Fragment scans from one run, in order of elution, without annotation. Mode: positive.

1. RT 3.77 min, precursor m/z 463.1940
93.0627 ; intensité 0.02
125.0924 ; intensité 0.02
151.0480 ; intensité 0.02
167.0817 ; intensité 0.02
205.0492 ; intensité 0.02
206.0901 ; intensité 0.02
224.0751 ; intensité 0.02
245.1297 ; intensité 0.02
255.0681 ; intensité 0.02
257.1006 ; intensité 0.02
269.1626 ; intensité 0.02
289.1484 ; intensité 0.02
347.1086 ; intensité 0.05
389.2237 ; intensité 0.02
461.2039 ; intensité 0.02
461.2590 ; intensité 0.06
461.2921 ; intensité 0.05
463.1947 ; intensité 1.00

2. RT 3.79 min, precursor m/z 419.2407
123.0382 ; intensité 0.02
125.0983 ; intensité 0.02
189.1130 ; intensité 0.04
225.0760 ; intensité 0.02
227.1260 ; intensité 0.05
245.1376 ; intensité 0.04
249.1481 ; intensité 0.03
277.1336 ; intensité 0.02
339.2566 ; intensité 0.02
381.1371 ; intensité 0.03
388.2067 ; intensité 0.11
389.2169 ; intensité 0.06
399.2383 ; intensité 0.03
417.1393 ; intensité 0.03
417.1768 ; intensité 0.03
417.2265 ; intensité 0.21
417.2581 ; intensité 0.37
419.2396 ; intensité 1.00

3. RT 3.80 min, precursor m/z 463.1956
85.0599 ; intensité 0.03
123.0370 ; intensité 0.05
207.1047 ; intensité 0.03
211.0886 ; intensité 0.04
231.1433 ; intensité 0.03
243.0842 ; intensité 0.03
249.1479 ; intensité 0.04
279.2579 ; intensité 0.03
281.2698 ; intensité 0.03
296.1648 ; intensité 0.04
331.0831 ; intensité 0.04
347.1151 ; intensité 0.05
347.2220 ; intensité 0.03
355.2370 ; intensité 0.03
460.3268 ; intensité 0.03
461.2174 ; intensité 0.06
461.2579 ; intensité 0.12
463.1983 ; intensité 1.00

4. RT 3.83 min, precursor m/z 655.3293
179.1042 ; intensité 0.08
193.1893 ; intensité 0.08
337.1083 ; intensité 0.21
337.2397 ; intensité 0.10
337.2694 ; intensité 0.08
338.1146 ; intensité 0.17
338.2314 ; intensité 0.09
339.1836 ; intensité 0.11
355.2404 ; intensité 0.08
366.1336 ; intensité 0.14
467.2277 ; intensité 0.08
473.3344 ; intensité 0.08
489.7540 ; intensité 0.12
610.3224 ; intensité 0.09
633.4480 ; intensité 0.08
652.3588 ; intensité 0.11
653.3487 ; intensité 0.83
655.3352 ; intensité 1.00

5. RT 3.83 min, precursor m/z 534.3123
143.1058 ; intensité 0.30
209.1589 ; intensité 0.37
241.1703 ; intensité 0.29
255.1188 ; intensité 0.30
262.1233 ; intensité 0.30
305.1561 ; intensité 0.35
319.1467 ; intensité 0.40
324.2400 ; intensité 0.38
335.1824 ; intensité 0.44
378.2782 ; intensité 0.31
388.1339 ; intensité 0.30
388.2137 ; intensité 0.37
393.2201 ; intensité 0.53
403.1483 ; intensité 0.30
407.1909 ; intensité 0.37
531.3345 ; intensité 1.00
532.2698 ; intensité 0.64
532.3393 ; intensité 0.34

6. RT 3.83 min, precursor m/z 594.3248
227.1298 ; intensité 0.29
237.2208 ; intensité 0.16
245.1327 ; intensité 0.26
261.1131 ; intensité 0.17
293.1740 ; intensité 0.21
349.1581 ; intensité 0.19
353.2173 ; intensité 0.17
385.1875 ; intensité 0.17
397.1722 ; intensité 0.17
407.2024 ; intensité 0.26
441.2379 ; intensité 0.17
535.2794 ; intensité 0.18
591.3075 ; intensité 0.41
591.3455 ; intensité 0.36
591.4064 ; intensité 1.00
592.3155 ; intensité 0.26
592.3715 ; intensité 0.18
592.4112 ; intensité 0.20

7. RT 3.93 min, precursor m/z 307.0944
107.0845 ; intensité 0.06
125.0912 ; intensité 0.04
139.0693 ; intensité 0.04
189.0752 ; intensité 0.04
204.0974 ; intensité 0.04
235.0850 ; intensité 0.04
245.0735 ; intensité 0.17
247.0808 ; intensité 0.04
249.0607 ; intensité 0.07
249.1112 ; intensité 0.05
263.0800 ; intensité 0.18
286.1641 ; intensité 0.05
296.1471 ; intensité 0.04
298.1436 ; intensité 0.05
299.1604 ; intensité 0.06
305.1465 ; intensité 0.08
305.1692 ; intensité 0.08
307.0944 ; intensité 1.00

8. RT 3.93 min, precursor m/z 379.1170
115.9592 ; intensité 0.03
159.0770 ; intensité 0.02
163.0860 ; intensité 0.02
177.1219 ; intensité 0.02
184.1234 ; intensité 0.03
189.0882 ; intensité 0.02
209.0525 ; intensité 0.02
280.0602 ; intensité 0.02
281.1354 ; intensité 0.03
291.1672 ; intensité 0.03
301.0977 ; intensité 0.02
315.1078 ; intensité 0.02
317.2882 ; intensité 0.02
339.1799 ; intensité 0.02
369.0919 ; intensité 0.02
377.1974 ; intensité 0.05
377.2318 ; intensité 0.04
379.1159 ; intensité 1.00

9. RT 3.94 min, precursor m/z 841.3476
138.1290 ; intensité 0.01
279.1656 ; intensité 0.02
339.2064 ; intensité 0.01
413.2233 ; intensité 0.02
529.2465 ; intensité 0.02
601.2584 ; intensité 0.02
661.2960 ; intensité 0.02
721.3080 ; intensité 0.06
722.3046 ; intensité 0.02
781.3171 ; intensité 0.13
782.3300 ; intensité 0.06
783.3369 ; intensité 0.01
814.2269 ; intensité 0.01
837.4453 ; intensité 0.01
838.4824 ; intensité 0.02
839.4188 ; intensité 0.02
839.4681 ; intensité 0.02
841.3442 ; intensité 1.00

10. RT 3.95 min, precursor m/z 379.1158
119.0812 ; intensité 0.06
122.0997 ; intensité 0.06
160.9854 ; intensité 0.06
165.0880 ; intensité 0.07
181.0869 ; intensité 0.06
193.1258 ; intensité 0.11
211.0795 ; intensité 0.07
232.0393 ; intensité 0.06
242.1571 ; intensité 0.08
247.1296 ; intensité 0.14
282.1371 ; intensité 0.07
283.1464 ; intensité 0.05
285.9490 ; intensité 0.06
343.2389 ; intensité 0.07
357.2036 ; intensité 0.07
377.1230 ; intensité 0.06
377.2000 ; intensité 0.16
379.1185 ; intensité 1.00

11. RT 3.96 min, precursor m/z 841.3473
175.0749 ; intensité 0.04
227.1275 ; intensité 0.05
245.1323 ; intensité 0.04
316.3033 ; intensité 0.03
399.2187 ; intensité 0.03
431.2323 ; intensité 0.03
481.2307 ; intensité 0.04
497.1802 ; intensité 0.03
541.2457 ; intensité 0.04
601.2596 ; intensité 0.05
721.3033 ; intensité 0.10
781.2424 ; intensité 0.03
781.3246 ; intensité 0.17
782.3364 ; intensité 0.06
838.4641 ; intensité 0.05
839.4433 ; intensité 0.06
839.5045 ; intensité 0.03
841.3497 ; intensité 1.00

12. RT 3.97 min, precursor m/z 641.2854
167.1058 ; intensité 0.03
227.1250 ; intensité 0.10
242.0661 ; intensité 0.03
245.0708 ; intensité 0.05
263.0799 ; intensité 0.09
307.1669 ; intensité 0.03
342.1516 ; intensité 0.03
377.1285 ; intensité 0.03
401.2177 ; intensité 0.04
423.2561 ; intensité 0.03
453.1801 ; intensité 0.22
454.1860 ; intensité 0.06
471.1946 ; intensité 0.08
625.3192 ; intensité 0.03
638.3639 ; intensité 0.05
639.3336 ; intensité 0.09
639.3835 ; intensité 0.03
641.2839 ; intensité 1.00

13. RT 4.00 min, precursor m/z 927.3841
243.1332 ; intensité 0.02
365.2175 ; intensité 0.03
371.2081 ; intensité 0.02
413.1293 ; intensité 0.02
437.1915 ; intensité 0.02
663.4836 ; intensité 0.02
747.3374 ; intensité 0.02
795.7602 ; intensité 0.02
807.3431 ; intensité 0.04
808.3356 ; intensité 0.04
827.3437 ; intensité 0.03
867.3563 ; intensité 0.16
868.3562 ; intensité 0.06
869.3813 ; intensité 0.03
923.5559 ; intensité 0.02
925.4951 ; intensité 0.03
925.5634 ; intensité 0.02
927.3856 ; intensité 1.00

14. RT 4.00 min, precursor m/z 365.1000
111.1115 ; intensité 0.10
162.9777 ; intensité 0.17
180.9872 ; intensité 0.47
211.1116 ; intensité 0.10
212.1086 ; intensité 0.10
223.1701 ; intensité 0.11
224.0371 ; intensité 0.10
230.0670 ; intensité 0.11
247.1733 ; intensité 0.11
255.0660 ; intensité 0.19
263.1918 ; intensité 0.11
292.1972 ; intensité 0.10
293.1150 ; intensité 0.16
304.1159 ; intensité 0.10
363.1807 ; intensité 0.11
363.2109 ; intensité 0.33
363.2464 ; intensité 0.16
365.0990 ; intensité 1.00

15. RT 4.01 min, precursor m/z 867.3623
143.1038 ; intensité 0.07
171.1082 ; intensité 0.05
237.1215 ; intensité 0.06
412.1527 ; intensité 0.06
417.1902 ; intensité 0.05
451.2591 ; intensité 0.08
508.2818 ; intensité 0.08
519.2469 ; intensité 0.07
536.1411 ; intensité 0.05
554.3211 ; intensité 0.05
639.1162 ; intensité 0.06
747.3281 ; intensité 0.11
807.3415 ; intensité 0.24
809.3569 ; intensité 0.06
828.8832 ; intensité 0.05
853.3995 ; intensité 0.06
863.4049 ; intensité 0.05
867.3621 ; intensité 1.00

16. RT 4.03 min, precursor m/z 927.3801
426.2357 ; intensité 0.02
521.2678 ; intensité 0.02
559.2778 ; intensité 0.03
613.2728 ; intensité 0.02
613.3243 ; intensité 0.02
628.3022 ; intensité 0.02
747.3301 ; intensité 0.02
768.3970 ; intensité 0.02
783.2083 ; intensité 0.03
807.3344 ; intensité 0.05
808.3366 ; intensité 0.02
867.3552 ; intensité 0.17
868.3701 ; intensité 0.07
869.3597 ; intensité 0.02
924.4559 ; intensité 0.02
925.3570 ; intensité 0.02
925.4169 ; intensité 0.02
927.3804 ; intensité 1.00

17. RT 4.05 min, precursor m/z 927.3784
177.1246 ; intensité 0.02
195.1168 ; intensité 0.03
425.2495 ; intensité 0.02
437.2337 ; intensité 0.02
611.3232 ; intensité 0.03
613.2678 ; intensité 0.04
627.2686 ; intensité 0.03
687.2982 ; intensité 0.02
747.3242 ; intensité 0.05
807.3342 ; intensité 0.09
867.3610 ; intensité 0.18
868.3635 ; intensité 0.06
870.3589 ; intensité 0.03
923.5202 ; intensité 0.02
924.4261 ; intensité 0.02
924.4977 ; intensité 0.04
925.4899 ; intensité 0.05
927.3800 ; intensité 1.00

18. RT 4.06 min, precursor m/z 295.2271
93.0688 ; intensité 0.13
109.0948 ; intensité 0.26
121.0990 ; intensité 0.21
125.0915 ; intensité 0.22
127.1096 ; intensité 0.11
133.0974 ; intensité 0.18
135.0789 ; intensité 0.11
137.1309 ; intensité 0.16
145.0975 ; intensité 0.11
179.1455 ; intensité 0.17
189.1132 ; intensité 0.18
195.1352 ; intensité 0.18
260.2093 ; intensité 0.23
261.2203 ; intensité 0.18
277.2180 ; intensité 1.00
278.2254 ; intensité 0.14
279.2359 ; intensité 0.29
295.2301 ; intensité 0.94

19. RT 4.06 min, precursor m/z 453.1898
83.0396 ; intensité 0.03
121.0971 ; intensité 0.04
133.0971 ; intensité 0.03
182.9516 ; intensité 0.04
221.1173 ; intensité 0.04
229.0692 ; intensité 0.04
234.0837 ; intensité 0.04
302.0665 ; intensité 0.04
305.1599 ; intensité 0.04
311.1923 ; intensité 0.07
324.6556 ; intensité 0.04
367.2339 ; intensité 0.04
386.2305 ; intensité 0.04
406.2678 ; intensité 0.04
430.0711 ; intensité 0.04
437.2934 ; intensité 0.05
451.2573 ; intensité 0.10
453.1902 ; intensité 1.00

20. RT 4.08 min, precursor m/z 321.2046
89.0189 ; intensité 0.06
105.0322 ; intensité 0.06
111.0799 ; intensité 0.05
123.0733 ; intensité 0.05
147.1150 ; intensité 0.06
153.1289 ; intensité 0.08
176.0932 ; intensité 0.06
185.0558 ; intensité 0.05
217.0210 ; intensité 0.06
233.1431 ; intensité 0.06
256.1292 ; intensité 0.05
261.0446 ; intensité 0.06
261.1345 ; intensité 0.06
275.2172 ; intensité 0.05
281.1606 ; intensité 0.05
319.1788 ; intensité 0.11
319.2198 ; intensité 0.08
321.2044 ; intensité 1.00

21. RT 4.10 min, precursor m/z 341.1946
99.0393 ; intensité 0.05
106.0412 ; intensité 0.08
143.1067 ; intensité 0.05
163.0730 ; intensité 0.16
163.1118 ; intensité 0.06
171.1027 ; intensité 0.05
184.0874 ; intensité 0.05
189.1137 ; intensité 0.09
192.1247 ; intensité 0.06
223.1356 ; intensité 0.06
270.1425 ; intensité 0.07
285.0793 ; intensité 0.08
309.1367 ; intensité 0.05
325.2015 ; intensité 0.09
339.1615 ; intensité 0.07
339.2217 ; intensité 0.06
339.2496 ; intensité 0.10
341.1929 ; intensité 1.00

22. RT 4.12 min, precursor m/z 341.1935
99.0383 ; intensité 0.04
155.1093 ; intensité 0.08
163.0761 ; intensité 0.14
169.1151 ; intensité 0.06
186.9050 ; intensité 0.05
189.1111 ; intensité 0.11
209.0718 ; intensité 0.05
227.1310 ; intensité 0.14
234.1141 ; intensité 0.05
263.0859 ; intensité 0.06
311.1473 ; intensité 0.04
321.1686 ; intensité 0.05
323.2781 ; intensité 0.05
325.2004 ; intensité 0.10
339.1205 ; intensité 0.10
339.1884 ; intensité 0.08
339.2486 ; intensité 0.27
341.1936 ; intensité 1.00

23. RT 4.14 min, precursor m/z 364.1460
101.0509 ; intensité 0.22
145.0988 ; intensité 0.22
179.1091 ; intensité 0.16
189.1301 ; intensité 0.18
190.9560 ; intensité 0.23
205.1251 ; intensité 0.19
249.1445 ; intensité 0.30
270.0241 ; intensité 0.18
282.1589 ; intensité 0.18
306.1301 ; intensité 0.21
327.2680 ; intensité 0.20
328.2555 ; intensité 0.19
334.7018 ; intensité 0.17
341.1312 ; intensité 1.00
344.2514 ; intensité 0.22
349.2092 ; intensité 0.19
353.6732 ; intensité 0.17
359.1520 ; intensité 0.29

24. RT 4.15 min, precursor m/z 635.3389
149.0563 ; intensité 0.34
220.9925 ; intensité 0.14
283.0264 ; intensité 0.67
321.1080 ; intensité 1.00
322.1151 ; intensité 0.17
325.0143 ; intensité 0.13
337.1020 ; intensité 0.29
338.1104 ; intensité 0.15
349.1446 ; intensité 0.12
369.0403 ; intensité 0.22
387.0520 ; intensité 0.25
467.0070 ; intensité 0.25
555.2402 ; intensité 0.49
632.3635 ; intensité 0.16
633.2068 ; intensité 0.13
633.3618 ; intensité 0.24
633.3977 ; intensité 0.35
635.3476 ; intensité 0.53

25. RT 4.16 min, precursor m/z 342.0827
105.0294 ; intensité 0.83
106.0339 ; intensité 0.05
149.0577 ; intensité 1.00
150.0605 ; intensité 0.10
163.0734 ; intensité 0.05
182.9722 ; intensité 0.06
212.9841 ; intensité 0.07
220.9869 ; intensité 0.04
237.0029 ; intensité 0.04
239.0002 ; intensité 0.10
265.0157 ; intensité 0.17
267.0143 ; intensité 0.08
281.0308 ; intensité 0.05
283.0264 ; intensité 0.75
284.0271 ; intensité 0.15
285.0276 ; intensité 0.09
342.0828 ; intensité 0.12

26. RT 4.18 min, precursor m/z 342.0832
105.0301 ; intensité 0.97
149.0573 ; intensité 1.00
150.0587 ; intensité 0.11
196.9526 ; intensité 0.04
220.9896 ; intensité 0.06
238.9983 ; intensité 0.26
265.0144 ; intensité 0.22
266.0201 ; intensité 0.05
267.0132 ; intensité 0.05
281.0309 ; intensité 0.11
283.0266 ; intensité 0.86
284.0288 ; intensité 0.13
285.0269 ; intensité 0.13
342.0829 ; intensité 0.14

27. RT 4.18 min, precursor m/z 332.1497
105.0289 ; intensité 0.09
149.0574 ; intensité 1.00
150.0614 ; intensité 0.11

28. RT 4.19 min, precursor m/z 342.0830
105.0298 ; intensité 0.55
149.0575 ; intensité 1.00
150.0610 ; intensité 0.06
163.0742 ; intensité 0.06
182.9711 ; intensité 0.04
212.9850 ; intensité 0.04
238.9993 ; intensité 0.16
265.0166 ; intensité 0.16
267.0160 ; intensité 0.10
281.0327 ; intensité 0.06
283.0266 ; intensité 0.65
284.0298 ; intensité 0.11
285.0276 ; intensité 0.07
340.1125 ; intensité 0.07
342.0812 ; intensité 0.12

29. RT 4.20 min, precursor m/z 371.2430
97.0973 ; intensité 0.04
125.0935 ; intensité 0.08
127.1083 ; intensité 0.13
149.0571 ; intensité 0.11
153.0896 ; intensité 0.04
171.0992 ; intensité 0.14
177.0001 ; intensité 0.03
189.1105 ; intensité 0.17
203.0731 ; intensité 0.03
227.1286 ; intensité 0.08
245.0727 ; intensité 0.04
268.2642 ; intensité 0.03
301.1009 ; intensité 0.04
315.1269 ; intensité 0.03
343.1725 ; intensité 0.04
369.1777 ; intensité 0.03
369.2042 ; intensité 0.03
371.2431 ; intensité 1.00

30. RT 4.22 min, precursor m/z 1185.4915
192.0526 ; intensité 0.01
233.1384 ; intensité 0.02
425.2430 ; intensité 0.01
484.1003 ; intensité 0.01
504.2911 ; intensité 0.01
539.1774 ; intensité 0.01
563.2603 ; intensité 0.01
602.2275 ; intensité 0.01
625.2781 ; intensité 0.02
825.3603 ; intensité 0.03
1005.4454 ; intensité 0.04
1065.4425 ; intensité 0.04
1125.4596 ; intensité 0.07
1126.4911 ; intensité 0.02
1128.9623 ; intensité 0.02
1165.5452 ; intensité 0.01
1183.4645 ; intensité 0.02
1185.4910 ; intensité 1.00

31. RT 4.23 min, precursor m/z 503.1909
106.0302 ; intensité 0.05
149.0573 ; intensité 1.00
150.0608 ; intensité 0.09
193.0846 ; intensité 0.27
293.1032 ; intensité 0.07
337.1324 ; intensité 0.11
501.2902 ; intensité 0.10

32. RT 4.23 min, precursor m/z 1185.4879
285.1651 ; intensité 0.01
438.6788 ; intensité 0.01
469.2791 ; intensité 0.02
825.3648 ; intensité 0.03
885.3922 ; intensité 0.03
886.4307 ; intensité 0.02
887.3948 ; intensité 0.02
933.5587 ; intensité 0.02
1005.4328 ; intensité 0.04
1007.4428 ; intensité 0.02
1065.4579 ; intensité 0.02
1125.3894 ; intensité 0.02
1125.4646 ; intensité 0.05
1126.4789 ; intensité 0.02
1127.4126 ; intensité 0.01
1127.4620 ; intensité 0.02
1127.5002 ; intensité 0.02
1185.4872 ; intensité 1.00

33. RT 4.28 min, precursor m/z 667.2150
184.0798 ; intensité 0.05
233.0770 ; intensité 0.07
335.2163 ; intensité 0.06
337.1054 ; intensité 1.00
337.2339 ; intensité 0.18
338.1111 ; intensité 0.16
339.1134 ; intensité 0.04
339.2487 ; intensité 0.05
353.0985 ; intensité 0.15
353.2000 ; intensité 0.04
354.1071 ; intensité 0.05
369.1953 ; intensité 0.05
665.3688 ; intensité 0.09

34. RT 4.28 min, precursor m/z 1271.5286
232.1218 ; intensité 0.01
310.1839 ; intensité 0.01
351.2190 ; intensité 0.02
573.4298 ; intensité 0.02
923.3720 ; intensité 0.02
1031.4316 ; intensité 0.02
1032.4514 ; intensité 0.02
1091.5181 ; intensité 0.02
1151.4700 ; intensité 0.03
1151.5477 ; intensité 0.02
1152.4988 ; intensité 0.03
1153.4685 ; intensité 0.02
1211.5126 ; intensité 0.05
1212.5031 ; intensité 0.04
1213.5251 ; intensité 0.02
1220.2732 ; intensité 0.01
1221.2416 ; intensité 0.02
1271.5231 ; intensité 1.00

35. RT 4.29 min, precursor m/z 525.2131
151.1161 ; intensité 0.03
243.1307 ; intensité 0.03
251.1260 ; intensité 0.04
267.1531 ; intensité 0.03
293.2132 ; intensité 0.03
305.1031 ; intensité 0.06
305.1749 ; intensité 0.04
306.1591 ; intensité 0.04
337.2769 ; intensité 0.03
353.1920 ; intensité 0.06
409.1260 ; intensité 0.03
477.3360 ; intensité 0.03
480.1383 ; intensité 0.03
508.3889 ; intensité 0.03
522.3416 ; intensité 0.04
523.1992 ; intensité 0.04
523.3194 ; intensité 0.12
525.2095 ; intensité 1.00

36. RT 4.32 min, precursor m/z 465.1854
149.1306 ; intensité 0.07
168.1071 ; intensité 0.06
173.0926 ; intensité 0.06
229.0917 ; intensité 0.07
231.1807 ; intensité 0.07
233.0770 ; intensité 0.07
273.1989 ; intensité 0.07
280.2012 ; intensité 0.06
286.0035 ; intensité 0.07
289.2080 ; intensité 0.08
291.1743 ; intensité 0.07
371.0958 ; intensité 0.10
462.2062 ; intensité 0.06
462.2635 ; intensité 0.08
463.1584 ; intensité 0.07
463.2732 ; intensité 0.16
463.3018 ; intensité 0.13
465.1909 ; intensité 1.00

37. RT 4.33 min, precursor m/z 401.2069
107.0801 ; intensité 0.04
115.9581 ; intensité 0.09
149.0580 ; intensité 0.07
165.1745 ; intensité 0.05
213.0603 ; intensité 0.05
233.0404 ; intensité 0.05
253.0570 ; intensité 0.05
316.9937 ; intensité 0.05
321.2207 ; intensité 0.07
345.1151 ; intensité 0.05
345.1443 ; intensité 0.07
363.1390 ; intensité 0.05
366.9986 ; intensité 0.05
376.9962 ; intensité 0.05
383.2385 ; intensité 0.05
399.2522 ; intensité 0.05
399.2870 ; intensité 0.08
401.2056 ; intensité 1.00

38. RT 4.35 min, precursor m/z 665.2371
337.1057 ; intensité 0.74
338.1094 ; intensité 0.15
351.1213 ; intensité 1.00
352.1254 ; intensité 0.24
663.3959 ; intensité 0.06

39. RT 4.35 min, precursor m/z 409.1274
85.0975 ; intensité 0.05
105.0668 ; intensité 0.07
179.1084 ; intensité 0.07
201.1610 ; intensité 0.06
223.1280 ; intensité 0.07
246.0635 ; intensité 0.07
253.0137 ; intensité 0.07
279.2146 ; intensité 0.07
325.0188 ; intensité 0.06
341.2251 ; intensité 0.07
365.1730 ; intensité 0.07
367.1627 ; intensité 0.06
376.2293 ; intensité 0.06
386.7389 ; intensité 0.06
393.3031 ; intensité 0.06
407.1484 ; intensité 0.11
407.2837 ; intensité 0.06
409.1282 ; intensité 1.00

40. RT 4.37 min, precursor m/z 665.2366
262.1424 ; intensité 0.04
333.2013 ; intensité 0.09
335.2145 ; intensité 0.06
337.1046 ; intensité 1.00
338.1146 ; intensité 0.12
351.1218 ; intensité 0.91
351.2198 ; intensité 0.06
352.1261 ; intensité 0.42
353.1197 ; intensité 0.05
357.1403 ; intensité 0.05
359.2520 ; intensité 0.07
485.3077 ; intensité 0.04
505.3432 ; intensité 0.08
661.4150 ; intensité 0.06
662.3922 ; intensité 0.08
663.3348 ; intensité 0.09
663.3826 ; intensité 0.15
663.4283 ; intensité 0.19

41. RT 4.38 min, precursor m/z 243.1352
117.0875 ; intensité 0.07
127.1130 ; intensité 0.08
150.8988 ; intensité 0.10
172.0686 ; intensité 0.06
201.9739 ; intensité 0.05
214.0966 ; intensité 0.07
226.0839 ; intensité 0.09
230.1535 ; intensité 0.08
243.1354 ; intensité 1.00

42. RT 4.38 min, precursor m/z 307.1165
135.1138 ; intensité 0.07
151.1194 ; intensité 0.07
163.1102 ; intensité 0.10
165.0900 ; intensité 0.31
165.1209 ; intensité 0.09
189.9794 ; intensité 0.07
205.1572 ; intensité 0.07
215.0455 ; intensité 0.09
218.8774 ; intensité 0.09
227.0681 ; intensité 0.07
245.1985 ; intensité 0.08
263.2014 ; intensité 0.12
277.0694 ; intensité 0.07
278.1700 ; intensité 0.08
291.1975 ; intensité 1.00
292.1988 ; intensité 0.09
305.1531 ; intensité 0.37
305.3040 ; intensité 0.10

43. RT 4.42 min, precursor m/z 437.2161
158.9604 ; intensité 0.06
167.0805 ; intensité 0.06
167.1018 ; intensité 0.06
219.1372 ; intensité 0.06
243.0518 ; intensité 0.08
250.1523 ; intensité 0.06
251.1689 ; intensité 0.06
263.0922 ; intensité 0.14
291.1203 ; intensité 0.07
291.1740 ; intensité 0.07
351.1833 ; intensité 0.06
370.2284 ; intensité 0.06
381.1465 ; intensité 0.06
403.2657 ; intensité 0.06
405.3191 ; intensité 0.08
429.7224 ; intensité 0.07
435.2684 ; intensité 0.34
437.2150 ; intensité 1.00

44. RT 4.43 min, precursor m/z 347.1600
151.1068 ; intensité 0.06
152.1501 ; intensité 0.06
155.0563 ; intensité 0.06
163.0766 ; intensité 0.09
184.0679 ; intensité 0.08
200.1038 ; intensité 0.07
217.1116 ; intensité 0.08
235.0404 ; intensité 0.18
235.2094 ; intensité 0.07
267.0457 ; intensité 0.06
291.0936 ; intensité 0.28
301.1803 ; intensité 0.05
302.6950 ; intensité 0.06
307.0963 ; intensité 0.06
318.2420 ; intensité 0.06
323.1769 ; intensité 0.08
345.1742 ; intensité 0.06
347.1626 ; intensité 1.00

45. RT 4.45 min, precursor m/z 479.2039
95.0755 ; intensité 0.02
146.9739 ; intensité 0.02
160.0643 ; intensité 0.03
177.1023 ; intensité 0.03
185.0771 ; intensité 0.02
197.0421 ; intensité 0.04
227.1441 ; intensité 0.02
279.2316 ; intensité 0.02
289.2132 ; intensité 0.02
297.1853 ; intensité 0.03
363.1856 ; intensité 0.03
441.3236 ; intensité 0.02
443.2123 ; intensité 0.02
448.3084 ; intensité 0.02
458.7263 ; intensité 0.02
476.3032 ; intensité 0.04
477.2812 ; intensité 0.08
479.2044 ; intensité 1.00

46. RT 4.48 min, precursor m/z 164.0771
105.0294 ; intensité 1.00
106.0325 ; intensité 0.13
164.0752 ; intensité 0.28

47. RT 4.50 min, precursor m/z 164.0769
105.0291 ; intensité 1.00
106.0330 ; intensité 0.11
164.0790 ; intensité 0.23

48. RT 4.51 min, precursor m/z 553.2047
105.0275 ; intensité 0.03
146.0922 ; intensité 0.03
149.0572 ; intensité 0.30
193.0833 ; intensité 0.05
199.1254 ; intensité 0.02
210.1170 ; intensité 0.02
225.1612 ; intensité 0.02
227.2040 ; intensité 0.02
245.1360 ; intensité 0.02
333.0924 ; intensité 0.07
342.1113 ; intensité 0.02
550.3309 ; intensité 0.08
550.3763 ; intensité 0.03
550.8303 ; intensité 0.02
551.2476 ; intensité 0.02
551.3216 ; intensité 0.09
551.5704 ; intensité 0.04
553.2054 ; intensité 1.00

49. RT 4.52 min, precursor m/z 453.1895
135.0797 ; intensité 0.03
175.1485 ; intensité 0.04
195.0964 ; intensité 0.04
208.2151 ; intensité 0.04
259.2408 ; intensité 0.03
270.9917 ; intensité 0.03
278.2211 ; intensité 0.03
304.1632 ; intensité 0.03
337.2184 ; intensité 0.03
347.1974 ; intensité 0.03
399.2610 ; intensité 0.03
433.2964 ; intensité 0.06
437.3469 ; intensité 0.05
437.3831 ; intensité 0.03
451.1809 ; intensité 0.05
451.2557 ; intensité 0.08
451.3231 ; intensité 0.06
453.1867 ; intensité 1.00

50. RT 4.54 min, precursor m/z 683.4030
133.0848 ; intensité 0.06
177.1117 ; intensité 0.13
227.1291 ; intensité 0.05
276.1548 ; intensité 0.07
333.2183 ; intensité 0.05
337.1071 ; intensité 0.23
337.2035 ; intensité 0.08
338.1088 ; intensité 0.16
365.1363 ; intensité 0.31
366.1375 ; intensité 0.36
367.1454 ; intensité 0.05
679.4576 ; intensité 0.05
680.3536 ; intensité 0.10
680.4669 ; intensité 0.17
681.3961 ; intensité 0.07
681.4576 ; intensité 0.06
681.7420 ; intensité 0.18
683.4008 ; intensité 1.00

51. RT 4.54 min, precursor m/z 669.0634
85.0960 ; intensité 0.03
89.0556 ; intensité 0.04
124.0783 ; intensité 0.02
133.0838 ; intensité 0.05
166.0881 ; intensité 0.08
221.1355 ; intensité 0.03
247.2079 ; intensité 0.02
254.1445 ; intensité 0.03
289.1951 ; intensité 0.03
355.2267 ; intensité 0.02
365.1331 ; intensité 0.03
367.1454 ; intensité 0.05
666.4111 ; intensité 0.02
666.7214 ; intensité 0.06
666.8956 ; intensité 0.03
667.0670 ; intensité 0.14
667.4044 ; intensité 0.10
669.0597 ; intensité 1.00

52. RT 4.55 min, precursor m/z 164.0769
105.0295 ; intensité 1.00
106.0330 ; intensité 0.10
164.0765 ; intensité 0.30

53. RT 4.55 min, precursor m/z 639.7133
85.0970 ; intensité 0.04
89.0550 ; intensité 0.07
102.0650 ; intensité 0.05
133.0825 ; intensité 0.06
163.0733 ; intensité 0.13
166.0901 ; intensité 0.08
177.1095 ; intensité 0.04
221.1380 ; intensité 0.08
236.1473 ; intensité 0.04
366.1399 ; intensité 0.04
407.1826 ; intensité 0.05
525.2936 ; intensité 0.03
636.4459 ; intensité 0.05
637.3725 ; intensité 0.09
637.4345 ; intensité 0.04
637.7050 ; intensité 0.12
638.0644 ; intensité 0.07
639.7089 ; intensité 1.00

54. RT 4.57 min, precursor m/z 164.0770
105.0299 ; intensité 1.00
106.0327 ; intensité 0.12
164.0770 ; intensité 0.37

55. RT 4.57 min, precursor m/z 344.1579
105.0297 ; intensité 0.12
163.0737 ; intensité 1.00
164.0769 ; intensité 0.10

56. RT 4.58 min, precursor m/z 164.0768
105.0297 ; intensité 1.00
106.0332 ; intensité 0.12
164.0771 ; intensité 0.38

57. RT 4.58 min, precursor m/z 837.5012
89.0574 ; intensité 0.02
133.0858 ; intensité 0.03
166.0884 ; intensité 0.01
177.1113 ; intensité 0.03
219.1210 ; intensité 0.01
221.1393 ; intensité 0.01
247.2097 ; intensité 0.01
291.2330 ; intensité 0.03
365.1366 ; intensité 0.01
451.2296 ; intensité 0.01
793.9733 ; intensité 0.01
794.4476 ; intensité 0.01
804.4937 ; intensité 0.01
805.0013 ; intensité 0.01
834.4894 ; intensité 0.03
835.0162 ; intensité 0.10
835.5185 ; intensité 0.12
837.4997 ; intensité 1.00

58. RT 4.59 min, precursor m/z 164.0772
105.0298 ; intensité 1.00
106.0327 ; intensité 0.14
164.0770 ; intensité 0.32

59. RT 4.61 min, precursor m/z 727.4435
87.0402 ; intensité 0.02
89.0544 ; intensité 0.04
124.0772 ; intensité 0.01
133.0834 ; intensité 0.09
155.0969 ; intensité 0.02
175.0955 ; intensité 0.02
177.1112 ; intensité 0.07
199.1235 ; intensité 0.03
221.1382 ; intensité 0.04
243.1496 ; intensité 0.03
247.2070 ; intensité 0.01
265.1636 ; intensité 0.03
291.2322 ; intensité 0.03
335.2580 ; intensité 0.01
724.4244 ; intensité 0.04
724.9540 ; intensité 0.10
725.4554 ; intensité 0.08
727.4333 ; intensité 1.00

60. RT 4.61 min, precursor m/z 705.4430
365.1366 ; intensité 1.00
366.1400 ; intensité 0.19

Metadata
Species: Homo sapiens
Acquired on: maXis
Clinical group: healthy
Material: skin
Dataset: DrugMetabolism
